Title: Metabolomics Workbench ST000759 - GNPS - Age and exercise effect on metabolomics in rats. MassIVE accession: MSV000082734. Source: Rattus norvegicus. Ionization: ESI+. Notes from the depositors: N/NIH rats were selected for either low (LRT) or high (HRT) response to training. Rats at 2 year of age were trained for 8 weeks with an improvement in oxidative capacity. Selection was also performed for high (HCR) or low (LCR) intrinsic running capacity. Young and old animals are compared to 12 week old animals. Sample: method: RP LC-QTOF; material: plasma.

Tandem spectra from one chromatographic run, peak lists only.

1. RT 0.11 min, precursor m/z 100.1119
strong (>30%): 55.055 100.108 83.083
weak (<5%): 53.039

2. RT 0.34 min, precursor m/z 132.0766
strong (>30%): 90.052 86.094
medium (5-30%): 58.068 69.067
weak (<5%): 87.054 114.062 68.049 72.051 115.047 86.059

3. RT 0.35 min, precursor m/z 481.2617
strong (>30%): 481.261
medium (5-30%): 136.940 316.920 218.943 300.946
weak (<5%): 234.916 382.949 398.922 316.982 152.973

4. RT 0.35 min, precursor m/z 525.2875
strong (>30%): 525.283
medium (5-30%): 278.899 442.904 114.893 360.961
weak (<5%): 262.927 284.974 426.930 360.902 136.940

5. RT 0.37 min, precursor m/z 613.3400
strong (>30%): 284.973 448.977 530.979 202.969
medium (5-30%): 268.996 366.973 292.875 186.996 276.906 514.861

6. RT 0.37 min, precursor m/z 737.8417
strong (>30%): 737.835 294.871
medium (5-30%): 292.875 557.852 555.858 639.848 300.946 573.820 655.905 218.944

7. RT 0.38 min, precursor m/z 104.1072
strong (>30%): 104.103 60.081
medium (5-30%): 58.065
weak (<5%): 59.073 56.051

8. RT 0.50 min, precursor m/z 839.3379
strong (>30%): 453.167 425.136
medium (5-30%): 839.338

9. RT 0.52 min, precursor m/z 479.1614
strong (>30%): 479.163
weak (<5%): 462.284

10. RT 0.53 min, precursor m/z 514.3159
strong (>30%): 514.314
medium (5-30%): 100.113 415.211 119.086
weak (<5%): 135.080 281.138 83.087 512.680 55.058 454.165

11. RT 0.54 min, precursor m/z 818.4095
strong (>30%): 415.211 432.238
medium (5-30%): 818.408 387.180 404.207 119.086 281.138
weak (<5%): 135.081

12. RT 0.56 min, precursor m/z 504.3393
strong (>30%): 88.113 89.116
medium (5-30%): 119.085 487.232 415.209
weak (<5%): 417.220 90.120 88.079

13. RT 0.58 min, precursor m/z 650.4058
strong (>30%): 650.401 219.173
medium (5-30%): 415.209 432.241 437.193 119.086 453.169
weak (<5%): 454.172 387.185 281.139

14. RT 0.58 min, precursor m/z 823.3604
strong (>30%): 437.194
medium (5-30%): 823.365 409.161

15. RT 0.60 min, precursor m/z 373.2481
strong (>30%): 373.245 286.144 88.113
medium (5-30%): 201.056 135.042 148.049 176.086
weak (<5%): 313.195 115.055

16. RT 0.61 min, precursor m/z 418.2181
strong (>30%): 418.220 119.086 120.090
medium (5-30%): 121.094 401.198 135.081
weak (<5%): 136.082 133.065 122.094 92.060

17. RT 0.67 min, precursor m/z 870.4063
strong (>30%): 455.168 456.171 454.171
medium (5-30%): 453.167

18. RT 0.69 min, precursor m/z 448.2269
strong (>30%): 133.065 431.209 297.133 448.230
medium (5-30%): 279.124 431.314 430.893 151.076 332.129 119.085

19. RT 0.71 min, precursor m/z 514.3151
strong (>30%): 514.316 100.113 415.212
medium (5-30%): 119.086
weak (<5%): 135.080 83.087 281.140 512.683 454.162 55.057

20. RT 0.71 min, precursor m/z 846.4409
strong (>30%): 415.211 432.238
medium (5-30%): 846.441 119.086 281.139
weak (<5%): 135.080 397.202 295.118

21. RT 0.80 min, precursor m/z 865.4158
strong (>30%): 451.209 865.411
medium (5-30%): 453.166 437.194 451.155

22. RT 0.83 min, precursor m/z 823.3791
strong (>30%): 437.193 823.376 409.167
medium (5-30%): 455.168 453.168 438.196 439.199 408.188 407.182 454.170

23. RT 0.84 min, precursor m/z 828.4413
strong (>30%): 414.229 397.201 828.430 415.211
medium (5-30%): 263.129 460.270 119.086 432.240 437.193 438.198

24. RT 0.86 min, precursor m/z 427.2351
strong (>30%): 427.236
medium (5-30%): 59.064 410.319 344.982
weak (<5%): 262.985 391.334 119.084 262.969 409.352 133.090

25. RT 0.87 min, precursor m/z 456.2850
strong (>30%): 88.114
medium (5-30%): 421.331 439.344 403.319 385.311 59.063 375.329 156.138 119.085
weak (<5%): 397.194

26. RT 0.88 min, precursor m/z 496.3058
strong (>30%): 496.307
medium (5-30%): 100.113
weak (<5%): 397.203 119.086 263.132 438.194 83.087 436.169 494.748 55.057

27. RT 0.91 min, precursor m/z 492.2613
strong (>30%): 492.265 88.113
medium (5-30%): 184.073 475.297 363.174 474.377
weak (<5%): 474.295 102.130 475.266 251.051

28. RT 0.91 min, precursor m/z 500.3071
strong (>30%): 500.307
medium (5-30%): 102.128 359.260 483.365 279.232
weak (<5%): 483.244 465.372 88.115 119.088 447.349

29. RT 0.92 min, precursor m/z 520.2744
strong (>30%): 503.232 88.114
medium (5-30%): 438.201 447.166 217.097 503.308 184.072 417.227 460.177 185.071

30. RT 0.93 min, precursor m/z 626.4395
strong (>30%): 230.248 626.440
weak (<5%): 591.458
